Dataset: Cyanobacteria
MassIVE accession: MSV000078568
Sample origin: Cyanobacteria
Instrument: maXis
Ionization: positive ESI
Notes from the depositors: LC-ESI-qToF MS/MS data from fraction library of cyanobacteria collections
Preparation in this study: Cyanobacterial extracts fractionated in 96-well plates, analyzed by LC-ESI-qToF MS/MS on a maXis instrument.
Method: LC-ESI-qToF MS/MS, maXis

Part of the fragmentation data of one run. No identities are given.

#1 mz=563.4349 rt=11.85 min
m/z 158.9641 (rel. int. 17), 201.1863 (rel. int. 7), 226.9504 (rel. int. 8), 285.1587 (rel. int. 7), 294.9402 (rel. int. 15), 296.2519 (rel. int. 7), 337.2057 (rel. int. 10), 445.3639 (rel. int. 9), 453.2914 (rel. int. 8), 501.4112 (rel. int. 9), 510.5580 (rel. int. 8), 524.4217 (rel. int. 9), 559.4274 (rel. int. 7), 560.4285 (rel. int. 12), 560.5162 (rel. int. 7), 560.5694 (rel. int. 10), 561.4445 (rel. int. 36), 563.4302 (rel. int. 100).

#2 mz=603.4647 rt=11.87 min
m/z 95.0886 (rel. int. 1), 165.0880 (rel. int. 1), 192.1124 (rel. int. 1), 195.1451 (rel. int. 1), 226.9553 (rel. int. 1), 291.1938 (rel. int. 2), 292.1968 (rel. int. 1), 305.1765 (rel. int. 1), 318.2730 (rel. int. 1), 346.2315 (rel. int. 1), 347.2210 (rel. int. 1), 349.2383 (rel. int. 1), 532.4712 (rel. int. 1), 599.4562 (rel. int. 1), 600.4703 (rel. int. 2), 601.3464 (rel. int. 1), 601.4417 (rel. int. 14), 603.4597 (rel. int. 100).

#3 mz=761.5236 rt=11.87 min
m/z 175.0675 (rel. int. 10), 183.0679 (rel. int. 11), 233.0770 (rel. int. 10), 269.0996 (rel. int. 11), 281.2091 (rel. int. 10), 346.2907 (rel. int. 14), 486.8803 (rel. int. 10), 497.3006 (rel. int. 21), 505.2748 (rel. int. 11), 533.3553 (rel. int. 11), 623.4617 (rel. int. 12), 625.2571 (rel. int. 11), 625.3567 (rel. int. 11), 633.4209 (rel. int. 11), 758.6391 (rel. int. 11), 759.5404 (rel. int. 18), 759.6055 (rel. int. 11), 761.5239 (rel. int. 100).

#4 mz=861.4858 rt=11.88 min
m/z 164.9218 (rel. int. 11), 248.9134 (rel. int. 11), 277.1319 (rel. int. 11), 323.1956 (rel. int. 23), 401.9353 (rel. int. 12), 539.3015 (rel. int. 11), 583.2527 (rel. int. 35), 583.3817 (rel. int. 13), 584.2666 (rel. int. 18), 605.2337 (rel. int. 19), 703.4259 (rel. int. 11), 709.2171 (rel. int. 15), 725.2457 (rel. int. 18), 857.4444 (rel. int. 11), 858.6667 (rel. int. 15), 859.4490 (rel. int. 15), 859.5851 (rel. int. 11), 861.4780 (rel. int. 100).

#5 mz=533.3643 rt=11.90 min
m/z 95.0864 (rel. int. 15), 175.0776 (rel. int. 15), 189.0890 (rel. int. 65), 190.0886 (rel. int. 17), 191.1022 (rel. int. 12), 233.1463 (rel. int. 12), 253.1027 (rel. int. 36), 284.2906 (rel. int. 24), 379.8020 (rel. int. 13), 427.3178 (rel. int. 15), 428.3199 (rel. int. 19), 489.8199 (rel. int. 12), 516.4820 (rel. int. 14), 530.5233 (rel. int. 100), 531.4026 (rel. int. 26), 531.4384 (rel. int. 42), 531.5233 (rel. int. 31), 533.3589 (rel. int. 88).

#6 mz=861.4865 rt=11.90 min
m/z 158.9618 (rel. int. 67), 240.2164 (rel. int. 41), 272.9852 (rel. int. 39), 274.1308 (rel. int. 50), 282.1003 (rel. int. 50), 381.2036 (rel. int. 39), 429.2503 (rel. int. 41), 452.8358 (rel. int. 43), 491.3294 (rel. int. 63), 550.4318 (rel. int. 40), 583.2505 (rel. int. 100), 584.2523 (rel. int. 87), 605.2333 (rel. int. 43), 607.2529 (rel. int. 47), 637.4308 (rel. int. 38), 797.4536 (rel. int. 40), 857.6260 (rel. int. 43), 859.5092 (rel. int. 50).

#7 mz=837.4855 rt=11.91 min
m/z 158.9619 (rel. int. 15), 226.9509 (rel. int. 61), 375.2529 (rel. int. 13), 430.9160 (rel. int. 15), 498.8947 (rel. int. 15), 566.8797 (rel. int. 17), 581.2394 (rel. int. 21), 583.2502 (rel. int. 23), 614.4698 (rel. int. 23), 632.4229 (rel. int. 13), 634.8851 (rel. int. 12), 637.3892 (rel. int. 12), 702.8571 (rel. int. 23), 705.3884 (rel. int. 13), 773.5186 (rel. int. 21), 835.4622 (rel. int. 18), 835.5837 (rel. int. 20), 837.4760 (rel. int. 100).

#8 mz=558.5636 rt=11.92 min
m/z 167.1037 (rel. int. 10), 196.9924 (rel. int. 10), 203.1124 (rel. int. 14), 224.1329 (rel. int. 10), 226.9587 (rel. int. 12), 251.1600 (rel. int. 26), 263.1505 (rel. int. 11), 278.0962 (rel. int. 10), 343.2777 (rel. int. 11), 403.3080 (rel. int. 12), 515.3923 (rel. int. 10), 526.3304 (rel. int. 11), 555.3323 (rel. int. 10), 555.3951 (rel. int. 18), 555.4512 (rel. int. 38), 556.4029 (rel. int. 11), 556.4655 (rel. int. 69), 558.5557 (rel. int. 100).

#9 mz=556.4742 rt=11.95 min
m/z 119.0808 (rel. int. 2), 146.1132 (rel. int. 2), 152.0426 (rel. int. 2), 226.9470 (rel. int. 3), 252.1674 (rel. int. 2), 301.2185 (rel. int. 2), 350.2088 (rel. int. 2), 514.4083 (rel. int. 3), 536.4962 (rel. int. 2), 553.4050 (rel. int. 3), 553.4231 (rel. int. 5), 553.4398 (rel. int. 3), 554.3832 (rel. int. 3), 554.3980 (rel. int. 4), 554.4479 (rel. int. 4), 554.5985 (rel. int. 3), 554.8723 (rel. int. 7), 556.4662 (rel. int. 100).

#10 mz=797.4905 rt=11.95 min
m/z 108.0812 (rel. int. 10), 158.9670 (rel. int. 9), 338.2007 (rel. int. 10), 400.2247 (rel. int. 10), 409.1092 (rel. int. 10), 419.2315 (rel. int. 9), 460.3513 (rel. int. 10), 527.4184 (rel. int. 9), 541.2993 (rel. int. 10), 572.4461 (rel. int. 10), 662.4456 (rel. int. 16), 727.4652 (rel. int. 12), 730.5308 (rel. int. 11), 794.5359 (rel. int. 10), 794.6301 (rel. int. 11), 795.4581 (rel. int. 24), 795.5645 (rel. int. 17), 797.4833 (rel. int. 100).

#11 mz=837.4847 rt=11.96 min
m/z 146.1235 (rel. int. 13), 226.9525 (rel. int. 27), 231.1117 (rel. int. 12), 362.9312 (rel. int. 14), 377.2620 (rel. int. 16), 430.9114 (rel. int. 14), 581.2302 (rel. int. 24), 583.2504 (rel. int. 13), 613.4791 (rel. int. 25), 614.4836 (rel. int. 17), 702.8676 (rel. int. 23), 769.4481 (rel. int. 20), 770.8549 (rel. int. 13), 773.5265 (rel. int. 25), 774.5207 (rel. int. 14), 833.5394 (rel. int. 13), 835.5534 (rel. int. 20), 837.4780 (rel. int. 100).

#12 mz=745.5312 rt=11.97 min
m/z 161.1295 (rel. int. 3), 233.1148 (rel. int. 3), 251.1611 (rel. int. 12), 263.1235 (rel. int. 3), 267.1915 (rel. int. 4), 333.1971 (rel. int. 3), 496.3799 (rel. int. 3), 517.3483 (rel. int. 25), 518.3542 (rel. int. 9), 519.3601 (rel. int. 3), 680.4837 (rel. int. 3), 681.4446 (rel. int. 3), 741.6017 (rel. int. 3), 742.5458 (rel. int. 3), 743.5482 (rel. int. 3), 743.5618 (rel. int. 6), 743.6371 (rel. int. 3), 745.5209 (rel. int. 100).

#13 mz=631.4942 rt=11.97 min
m/z 158.9586 (rel. int. 15), 226.9485 (rel. int. 15), 285.2410 (rel. int. 6), 291.1901 (rel. int. 14), 348.2224 (rel. int. 6), 351.2112 (rel. int. 7), 362.9259 (rel. int. 23), 365.0796 (rel. int. 7), 430.9143 (rel. int. 12), 431.9309 (rel. int. 6), 455.3425 (rel. int. 7), 479.3372 (rel. int. 7), 482.5192 (rel. int. 7), 566.8828 (rel. int. 11), 628.4487 (rel. int. 13), 628.4807 (rel. int. 12), 629.4714 (rel. int. 29), 631.4854 (rel. int. 100).

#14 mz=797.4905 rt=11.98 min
m/z 137.1067 (rel. int. 4), 146.1123 (rel. int. 4), 226.9486 (rel. int. 11), 301.2226 (rel. int. 5), 467.3425 (rel. int. 5), 530.3888 (rel. int. 4), 541.2369 (rel. int. 5), 615.6229 (rel. int. 4), 660.4415 (rel. int. 5), 664.4442 (rel. int. 4), 715.5609 (rel. int. 4), 793.5269 (rel. int. 4), 793.6442 (rel. int. 4), 794.5331 (rel. int. 5), 795.4664 (rel. int. 6), 795.5836 (rel. int. 4), 795.6268 (rel. int. 5), 797.4808 (rel. int. 100).

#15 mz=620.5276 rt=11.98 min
m/z 136.0320 (rel. int. 3), 207.0961 (rel. int. 4), 237.1415 (rel. int. 2), 248.1849 (rel. int. 2), 263.1248 (rel. int. 2), 285.1775 (rel. int. 2), 311.2929 (rel. int. 3), 515.3338 (rel. int. 2), 520.3952 (rel. int. 3), 578.4856 (rel. int. 3), 602.4129 (rel. int. 2), 603.4205 (rel. int. 5), 604.4457 (rel. int. 2), 617.4267 (rel. int. 3), 617.4771 (rel. int. 4), 618.4200 (rel. int. 6), 618.4709 (rel. int. 4), 620.5208 (rel. int. 100).

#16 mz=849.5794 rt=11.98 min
m/z 146.1159 (rel. int. 64), 226.9512 (rel. int. 58), 233.1220 (rel. int. 64), 309.1490 (rel. int. 74), 331.1475 (rel. int. 75), 382.3120 (rel. int. 58), 496.3586 (rel. int. 58), 535.2864 (rel. int. 83), 603.5147 (rel. int. 59), 657.4883 (rel. int. 72), 770.0035 (rel. int. 61), 778.3492 (rel. int. 62), 779.2101 (rel. int. 61), 815.1963 (rel. int. 59), 845.6496 (rel. int. 100), 846.6941 (rel. int. 100), 847.6203 (rel. int. 78), 847.8528 (rel. int. 97).

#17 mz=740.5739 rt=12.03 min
m/z 95.0846 (rel. int. 10), 161.1314 (rel. int. 10), 251.1596 (rel. int. 24), 262.2639 (rel. int. 9), 291.1888 (rel. int. 9), 365.2437 (rel. int. 10), 431.3105 (rel. int. 25), 463.3404 (rel. int. 13), 495.3702 (rel. int. 24), 496.3665 (rel. int. 11), 517.3466 (rel. int. 100), 518.3461 (rel. int. 16), 524.4747 (rel. int. 10), 675.4629 (rel. int. 12), 692.5052 (rel. int. 10), 706.5606 (rel. int. 10), 727.5756 (rel. int. 10), 738.5613 (rel. int. 12).

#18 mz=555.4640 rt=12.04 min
m/z 123.0888 (rel. int. 14), 145.1693 (rel. int. 14), 158.9621 (rel. int. 14), 159.1177 (rel. int. 16), 178.0984 (rel. int. 14), 188.0920 (rel. int. 14), 251.1532 (rel. int. 34), 291.2262 (rel. int. 20), 303.2149 (rel. int. 14), 444.9508 (rel. int. 16), 451.3723 (rel. int. 23), 518.3165 (rel. int. 15), 552.4290 (rel. int. 39), 552.5454 (rel. int. 15), 552.6136 (rel. int. 33), 553.3713 (rel. int. 20), 553.4100 (rel. int. 35), 555.4603 (rel. int. 100).

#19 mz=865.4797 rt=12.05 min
m/z 139.8520 (rel. int. 9), 142.9366 (rel. int. 11), 279.1600 (rel. int. 9), 320.8703 (rel. int. 9), 583.2535 (rel. int. 29), 584.2552 (rel. int. 20), 585.2420 (rel. int. 8), 605.2468 (rel. int. 12), 606.2376 (rel. int. 10), 795.4708 (rel. int. 10), 797.4788 (rel. int. 100), 798.4874 (rel. int. 31), 799.4885 (rel. int. 12), 861.4733 (rel. int. 23), 862.4836 (rel. int. 33), 863.4831 (rel. int. 57), 863.6166 (rel. int. 11), 865.4741 (rel. int. 35).

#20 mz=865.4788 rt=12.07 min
m/z 226.9532 (rel. int. 15), 231.1607 (rel. int. 10), 583.2496 (rel. int. 15), 584.2543 (rel. int. 11), 605.2446 (rel. int. 9), 642.4119 (rel. int. 12), 664.4506 (rel. int. 10), 797.2752 (rel. int. 10), 797.4799 (rel. int. 100), 798.4830 (rel. int. 42), 798.5523 (rel. int. 11), 799.4875 (rel. int. 23), 800.4979 (rel. int. 15), 861.4787 (rel. int. 16), 862.4825 (rel. int. 23), 863.4952 (rel. int. 51), 863.5621 (rel. int. 19), 865.4731 (rel. int. 58).

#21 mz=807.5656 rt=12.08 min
m/z 142.9407 (rel. int. 10), 144.9897 (rel. int. 11), 146.1151 (rel. int. 36), 226.9481 (rel. int. 12), 257.1994 (rel. int. 14), 282.2851 (rel. int. 11), 305.2046 (rel. int. 10), 313.2813 (rel. int. 12), 497.3032 (rel. int. 16), 583.2811 (rel. int. 20), 585.2329 (rel. int. 11), 634.8950 (rel. int. 10), 641.2693 (rel. int. 16), 669.4252 (rel. int. 12), 762.4633 (rel. int. 10), 773.2900 (rel. int. 10), 773.5889 (rel. int. 10), 807.5613 (rel. int. 100).

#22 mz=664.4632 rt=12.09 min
m/z 146.1191 (rel. int. 25), 226.9494 (rel. int. 64), 250.1503 (rel. int. 36), 362.2492 (rel. int. 26), 362.9275 (rel. int. 100), 430.9132 (rel. int. 41), 438.2235 (rel. int. 31), 487.3859 (rel. int. 23), 510.5601 (rel. int. 26), 593.3743 (rel. int. 34), 623.4395 (rel. int. 25), 623.4921 (rel. int. 28), 661.4411 (rel. int. 97), 661.4924 (rel. int. 50), 661.5464 (rel. int. 45), 662.4421 (rel. int. 88), 662.5003 (rel. int. 52), 662.5883 (rel. int. 25).

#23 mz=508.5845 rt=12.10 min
m/z 94.0686 (rel. int. 5), 172.1149 (rel. int. 6), 222.1595 (rel. int. 5), 256.2673 (rel. int. 9), 256.2919 (rel. int. 6), 270.3172 (rel. int. 6), 284.2885 (rel. int. 5), 341.2575 (rel. int. 6), 361.2045 (rel. int. 5), 399.0797 (rel. int. 6), 439.1683 (rel. int. 6), 451.3604 (rel. int. 5), 469.3576 (rel. int. 10), 470.3522 (rel. int. 9), 505.2635 (rel. int. 6), 505.8146 (rel. int. 6), 506.4164 (rel. int. 12), 508.5816 (rel. int. 100).

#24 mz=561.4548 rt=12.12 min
m/z 226.9536 (rel. int. 5), 236.1350 (rel. int. 4), 283.1514 (rel. int. 21), 284.1501 (rel. int. 6), 285.1641 (rel. int. 4), 294.9430 (rel. int. 3), 362.9236 (rel. int. 5), 498.9025 (rel. int. 4), 558.4236 (rel. int. 4), 558.4841 (rel. int. 4), 558.5615 (rel. int. 24), 559.3824 (rel. int. 5), 559.4201 (rel. int. 8), 559.4330 (rel. int. 7), 559.4687 (rel. int. 6), 559.5117 (rel. int. 10), 559.5608 (rel. int. 8), 561.4493 (rel. int. 100).

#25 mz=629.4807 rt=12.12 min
m/z 142.9350 (rel. int. 9), 150.1322 (rel. int. 7), 181.0995 (rel. int. 7), 287.2021 (rel. int. 7), 304.2562 (rel. int. 6), 317.2010 (rel. int. 7), 335.2104 (rel. int. 8), 335.2723 (rel. int. 6), 349.1750 (rel. int. 6), 375.2529 (rel. int. 6), 479.3954 (rel. int. 6), 564.4254 (rel. int. 6), 609.4626 (rel. int. 6), 626.4752 (rel. int. 7), 627.3300 (rel. int. 6), 627.4663 (rel. int. 13), 627.5053 (rel. int. 18), 629.4761 (rel. int. 100).

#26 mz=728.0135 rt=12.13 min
m/z 226.9495 (rel. int. 10), 233.1137 (rel. int. 10), 235.1298 (rel. int. 8), 251.1609 (rel. int. 8), 373.1982 (rel. int. 10), 387.1464 (rel. int. 9), 497.3673 (rel. int. 8), 556.8780 (rel. int. 9), 660.4424 (rel. int. 12), 664.4756 (rel. int. 9), 685.4351 (rel. int. 100), 686.4327 (rel. int. 38), 687.4316 (rel. int. 13), 705.8055 (rel. int. 10), 724.4845 (rel. int. 8), 724.5267 (rel. int. 9), 725.5196 (rel. int. 18), 728.0031 (rel. int. 31).

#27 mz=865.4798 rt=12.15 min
m/z 148.0032 (rel. int. 9), 226.9513 (rel. int. 11), 566.8958 (rel. int. 10), 581.4969 (rel. int. 7), 583.2552 (rel. int. 27), 584.2498 (rel. int. 7), 607.2491 (rel. int. 9), 662.4390 (rel. int. 8), 664.4680 (rel. int. 19), 797.4803 (rel. int. 100), 798.4819 (rel. int. 54), 799.4852 (rel. int. 26), 861.4808 (rel. int. 10), 861.5495 (rel. int. 8), 861.6499 (rel. int. 13), 862.4738 (rel. int. 13), 863.4901 (rel. int. 44), 863.5840 (rel. int. 22).

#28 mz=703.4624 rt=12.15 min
m/z 158.9630 (rel. int. 7), 226.9485 (rel. int. 22), 249.1552 (rel. int. 7), 362.9240 (rel. int. 11), 394.2271 (rel. int. 8), 430.9123 (rel. int. 27), 495.3755 (rel. int. 8), 498.9019 (rel. int. 12), 499.3972 (rel. int. 7), 499.9489 (rel. int. 8), 638.4037 (rel. int. 9), 667.3763 (rel. int. 10), 699.5019 (rel. int. 13), 700.5219 (rel. int. 8), 701.4224 (rel. int. 10), 701.5309 (rel. int. 11), 701.5828 (rel. int. 9), 703.4523 (rel. int. 100).

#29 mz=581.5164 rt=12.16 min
m/z 175.9507 (rel. int. 10), 243.9407 (rel. int. 14), 249.1143 (rel. int. 10), 249.7178 (rel. int. 8), 273.1469 (rel. int. 8), 379.1901 (rel. int. 9), 492.5446 (rel. int. 9), 493.5476 (rel. int. 8), 510.5564 (rel. int. 8), 537.3847 (rel. int. 8), 544.5369 (rel. int. 8), 562.5843 (rel. int. 10), 578.4801 (rel. int. 8), 579.2960 (rel. int. 8), 579.4074 (rel. int. 14), 579.4642 (rel. int. 15), 579.5341 (rel. int. 8), 581.5115 (rel. int. 100).

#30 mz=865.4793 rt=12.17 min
m/z 226.9509 (rel. int. 21), 529.3176 (rel. int. 10), 583.2479 (rel. int. 24), 607.2678 (rel. int. 13), 615.4264 (rel. int. 14), 637.3941 (rel. int. 11), 664.4509 (rel. int. 13), 797.4794 (rel. int. 100), 798.4840 (rel. int. 63), 799.4859 (rel. int. 16), 800.4963 (rel. int. 11), 862.4530 (rel. int. 11), 862.4772 (rel. int. 11), 862.4905 (rel. int. 14), 862.5441 (rel. int. 12), 863.4957 (rel. int. 35), 863.6221 (rel. int. 11), 865.4706 (rel. int. 55).

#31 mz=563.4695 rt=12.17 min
m/z 105.0732 (rel. int. 22), 153.9778 (rel. int. 21), 158.9613 (rel. int. 49), 195.0950 (rel. int. 27), 226.9503 (rel. int. 87), 227.2071 (rel. int. 28), 285.1649 (rel. int. 41), 294.9376 (rel. int. 31), 362.9291 (rel. int. 58), 430.9095 (rel. int. 57), 487.3655 (rel. int. 30), 487.3945 (rel. int. 35), 522.2072 (rel. int. 20), 544.4858 (rel. int. 23), 560.4437 (rel. int. 31), 560.5668 (rel. int. 21), 561.3852 (rel. int. 60), 561.4482 (rel. int. 100).

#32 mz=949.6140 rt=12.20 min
m/z 133.1161 (rel. int. 11), 158.9656 (rel. int. 10), 174.9383 (rel. int. 10), 198.9615 (rel. int. 11), 227.9547 (rel. int. 15), 246.0077 (rel. int. 10), 270.9834 (rel. int. 10), 343.1568 (rel. int. 10), 363.2646 (rel. int. 10), 404.1848 (rel. int. 11), 421.2597 (rel. int. 10), 430.9016 (rel. int. 15), 588.3708 (rel. int. 10), 644.4233 (rel. int. 10), 933.6800 (rel. int. 11), 946.7343 (rel. int. 13), 947.8309 (rel. int. 10), 949.6006 (rel. int. 100).

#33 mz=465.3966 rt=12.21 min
m/z 151.1433 (rel. int. 19), 158.9629 (rel. int. 59), 224.1483 (rel. int. 19), 226.9477 (rel. int. 38), 242.2895 (rel. int. 23), 243.2775 (rel. int. 21), 268.0165 (rel. int. 19), 278.0868 (rel. int. 24), 352.7951 (rel. int. 19), 364.8901 (rel. int. 19), 394.1441 (rel. int. 28), 425.3384 (rel. int. 18), 462.2412 (rel. int. 21), 462.4309 (rel. int. 14), 463.2259 (rel. int. 18), 463.3630 (rel. int. 25), 463.3911 (rel. int. 20), 465.3897 (rel. int. 100).

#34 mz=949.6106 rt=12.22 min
m/z 226.9475 (rel. int. 30), 299.2107 (rel. int. 9), 362.9277 (rel. int. 9), 381.2061 (rel. int. 10), 430.9007 (rel. int. 11), 531.4754 (rel. int. 10), 604.4388 (rel. int. 9), 637.2671 (rel. int. 10), 680.4210 (rel. int. 10), 749.5118 (rel. int. 11), 807.5426 (rel. int. 9), 811.4559 (rel. int. 9), 814.5714 (rel. int. 9), 945.6279 (rel. int. 9), 946.7021 (rel. int. 12), 947.4507 (rel. int. 11), 947.7036 (rel. int. 11), 949.5992 (rel. int. 100).

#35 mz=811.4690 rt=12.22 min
m/z 135.0495 (rel. int. 40), 146.1141 (rel. int. 56), 147.1252 (rel. int. 44), 226.9467 (rel. int. 34), 231.1689 (rel. int. 35), 263.1247 (rel. int. 36), 362.9254 (rel. int. 39), 433.7029 (rel. int. 43), 471.1061 (rel. int. 34), 543.3751 (rel. int. 36), 555.2122 (rel. int. 58), 583.2518 (rel. int. 38), 674.4375 (rel. int. 38), 773.2153 (rel. int. 38), 807.5390 (rel. int. 44), 809.5024 (rel. int. 100), 809.5494 (rel. int. 44), 809.7703 (rel. int. 42).

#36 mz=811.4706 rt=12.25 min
m/z 135.1167 (rel. int. 10), 142.9344 (rel. int. 13), 146.1155 (rel. int. 20), 177.0876 (rel. int. 9), 212.0651 (rel. int. 10), 226.9455 (rel. int. 11), 247.1263 (rel. int. 8), 272.0490 (rel. int. 9), 368.2317 (rel. int. 8), 484.3356 (rel. int. 9), 555.2138 (rel. int. 28), 558.4792 (rel. int. 8), 583.2589 (rel. int. 26), 642.4183 (rel. int. 8), 654.2875 (rel. int. 9), 809.5239 (rel. int. 26), 809.5452 (rel. int. 19), 811.4592 (rel. int. 100).

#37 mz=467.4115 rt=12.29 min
m/z 464.3806 (rel. int. 1), 465.3155 (rel. int. 1), 465.3881 (rel. int. 2), 465.5190 (rel. int. 1), 467.4088 (rel. int. 100).

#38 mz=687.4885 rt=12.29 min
m/z 153.1273 (rel. int. 7), 161.1318 (rel. int. 2), 179.1399 (rel. int. 2), 185.1505 (rel. int. 3), 241.1810 (rel. int. 3), 251.1608 (rel. int. 6), 252.1629 (rel. int. 3), 291.1904 (rel. int. 2), 379.1909 (rel. int. 2), 405.3029 (rel. int. 3), 437.3276 (rel. int. 10), 438.3346 (rel. int. 3), 459.3074 (rel. int. 16), 460.3097 (rel. int. 8), 517.3521 (rel. int. 12), 518.3527 (rel. int. 3), 685.4342 (rel. int. 10), 687.4806 (rel. int. 100).

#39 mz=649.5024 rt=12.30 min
m/z 138.0278 (rel. int. 10), 146.1151 (rel. int. 10), 200.0556 (rel. int. 9), 211.0611 (rel. int. 13), 212.0542 (rel. int. 8), 292.1992 (rel. int. 9), 407.2727 (rel. int. 23), 408.2753 (rel. int. 12), 409.2023 (rel. int. 14), 421.2863 (rel. int. 11), 430.8990 (rel. int. 9), 469.3688 (rel. int. 10), 508.3652 (rel. int. 9), 547.3868 (rel. int. 11), 631.4901 (rel. int. 9), 647.4307 (rel. int. 24), 647.4751 (rel. int. 15), 649.5002 (rel. int. 100).

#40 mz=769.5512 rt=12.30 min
m/z 226.9514 (rel. int. 25), 239.2313 (rel. int. 16), 313.2720 (rel. int. 29), 314.2732 (rel. int. 25), 362.9285 (rel. int. 37), 430.9094 (rel. int. 26), 441.2315 (rel. int. 21), 497.3158 (rel. int. 100), 498.9034 (rel. int. 34), 566.8868 (rel. int. 17), 591.4916 (rel. int. 16), 632.4255 (rel. int. 18), 637.4084 (rel. int. 26), 765.5416 (rel. int. 21), 767.4584 (rel. int. 15), 767.5429 (rel. int. 15), 767.5599 (rel. int. 19), 769.5515 (rel. int. 39).

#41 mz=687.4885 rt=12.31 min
m/z 135.1456 (rel. int. 11), 153.1621 (rel. int. 22), 154.1667 (rel. int. 11), 227.2151 (rel. int. 10), 241.2379 (rel. int. 11), 251.2191 (rel. int. 21), 268.2592 (rel. int. 12), 437.4284 (rel. int. 36), 438.4399 (rel. int. 12), 439.4438 (rel. int. 10), 459.4155 (rel. int. 78), 460.4206 (rel. int. 25), 461.4321 (rel. int. 10), 495.4764 (rel. int. 11), 517.4734 (rel. int. 69), 518.4789 (rel. int. 24), 685.5966 (rel. int. 100), 685.6943 (rel. int. 15).

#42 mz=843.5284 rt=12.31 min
m/z 105.0922 (rel. int. 5), 227.0039 (rel. int. 7), 313.3482 (rel. int. 6), 497.4233 (rel. int. 27), 498.4851 (rel. int. 5), 499.4278 (rel. int. 5), 519.4110 (rel. int. 11), 557.4991 (rel. int. 5), 585.3915 (rel. int. 6), 775.7184 (rel. int. 100), 776.7219 (rel. int. 50), 777.7269 (rel. int. 14), 777.8762 (rel. int. 5), 797.7048 (rel. int. 6), 839.6926 (rel. int. 11), 839.7880 (rel. int. 6), 840.7075 (rel. int. 7), 841.7178 (rel. int. 12).

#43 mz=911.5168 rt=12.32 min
m/z 227.0036 (rel. int. 13), 388.3518 (rel. int. 9), 405.0304 (rel. int. 8), 498.4250 (rel. int. 8), 511.5472 (rel. int. 9), 519.4208 (rel. int. 14), 559.4184 (rel. int. 9), 569.4633 (rel. int. 8), 727.7285 (rel. int. 9), 775.7205 (rel. int. 100), 776.7218 (rel. int. 60), 777.7259 (rel. int. 22), 778.7314 (rel. int. 9), 839.6812 (rel. int. 12), 870.8219 (rel. int. 8), 907.6954 (rel. int. 11), 908.8313 (rel. int. 11), 909.8585 (rel. int. 18).

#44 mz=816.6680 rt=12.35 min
m/z 227.0579 (rel. int. 81), 280.2912 (rel. int. 48), 305.3209 (rel. int. 52), 353.4334 (rel. int. 61), 363.0897 (rel. int. 69), 562.6571 (rel. int. 68), 585.6828 (rel. int. 47), 589.7523 (rel. int. 100), 590.7769 (rel. int. 51), 591.7740 (rel. int. 59), 593.6913 (rel. int. 60), 607.7264 (rel. int. 51), 749.8966 (rel. int. 63), 773.9765 (rel. int. 57), 813.8506 (rel. int. 57), 813.9628 (rel. int. 79), 814.0411 (rel. int. 54), 815.0078 (rel. int. 58).

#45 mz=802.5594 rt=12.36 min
m/z 228.0118 (rel. int. 22), 242.9844 (rel. int. 19), 260.9907 (rel. int. 20), 327.3183 (rel. int. 30), 383.3342 (rel. int. 18), 431.0119 (rel. int. 39), 497.4279 (rel. int. 89), 498.4250 (rel. int. 22), 499.0203 (rel. int. 20), 524.4259 (rel. int. 26), 545.4280 (rel. int. 35), 546.4374 (rel. int. 49), 635.4280 (rel. int. 30), 653.4609 (rel. int. 30), 798.6738 (rel. int. 95), 799.6785 (rel. int. 100), 800.6795 (rel. int. 55), 800.8428 (rel. int. 18).

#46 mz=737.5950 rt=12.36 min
m/z 142.9767 (rel. int. 38), 158.9984 (rel. int. 36), 160.0004 (rel. int. 50), 171.1904 (rel. int. 36), 196.1492 (rel. int. 33), 263.1909 (rel. int. 36), 295.1949 (rel. int. 33), 313.2544 (rel. int. 47), 339.2741 (rel. int. 35), 346.8656 (rel. int. 38), 361.3085 (rel. int. 34), 363.0170 (rel. int. 33), 383.2602 (rel. int. 33), 431.0210 (rel. int. 51), 570.4457 (rel. int. 36), 633.0999 (rel. int. 35), 734.7087 (rel. int. 50), 735.6506 (rel. int. 100).

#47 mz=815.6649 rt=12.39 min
m/z 142.9387 (rel. int. 11), 226.9552 (rel. int. 10), 364.1502 (rel. int. 9), 385.2382 (rel. int. 11), 463.2402 (rel. int. 11), 510.4590 (rel. int. 9), 591.4796 (rel. int. 13), 619.3716 (rel. int. 9), 718.4982 (rel. int. 9), 779.2083 (rel. int. 10), 811.4636 (rel. int. 20), 811.6074 (rel. int. 12), 812.4654 (rel. int. 34), 812.7209 (rel. int. 9), 813.4652 (rel. int. 20), 813.5974 (rel. int. 11), 813.6517 (rel. int. 23), 815.6558 (rel. int. 100).

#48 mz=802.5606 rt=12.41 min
m/z 198.9647 (rel. int. 7), 226.9496 (rel. int. 20), 243.0823 (rel. int. 7), 351.2273 (rel. int. 9), 362.9215 (rel. int. 11), 406.4096 (rel. int. 7), 430.9142 (rel. int. 17), 497.3064 (rel. int. 9), 498.9121 (rel. int. 10), 545.3131 (rel. int. 13), 653.3909 (rel. int. 7), 731.5497 (rel. int. 9), 798.4856 (rel. int. 55), 798.6030 (rel. int. 8), 799.4845 (rel. int. 46), 800.4833 (rel. int. 23), 800.5406 (rel. int. 12), 802.5538 (rel. int. 100).

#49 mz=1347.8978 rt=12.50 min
m/z 226.9507 (rel. int. 4), 362.9233 (rel. int. 4), 363.9213 (rel. int. 4), 430.9123 (rel. int. 4), 663.4610 (rel. int. 4), 675.5613 (rel. int. 4), 683.5219 (rel. int. 3), 684.3169 (rel. int. 3), 685.4345 (rel. int. 100), 686.4381 (rel. int. 44), 687.4385 (rel. int. 14), 687.5280 (rel. int. 3), 688.4390 (rel. int. 4), 689.4918 (rel. int. 3), 1347.8862 (rel. int. 15).

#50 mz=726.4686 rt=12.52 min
m/z 685.4435 (rel. int. 100), 686.4465 (rel. int. 43), 687.4490 (rel. int. 11).
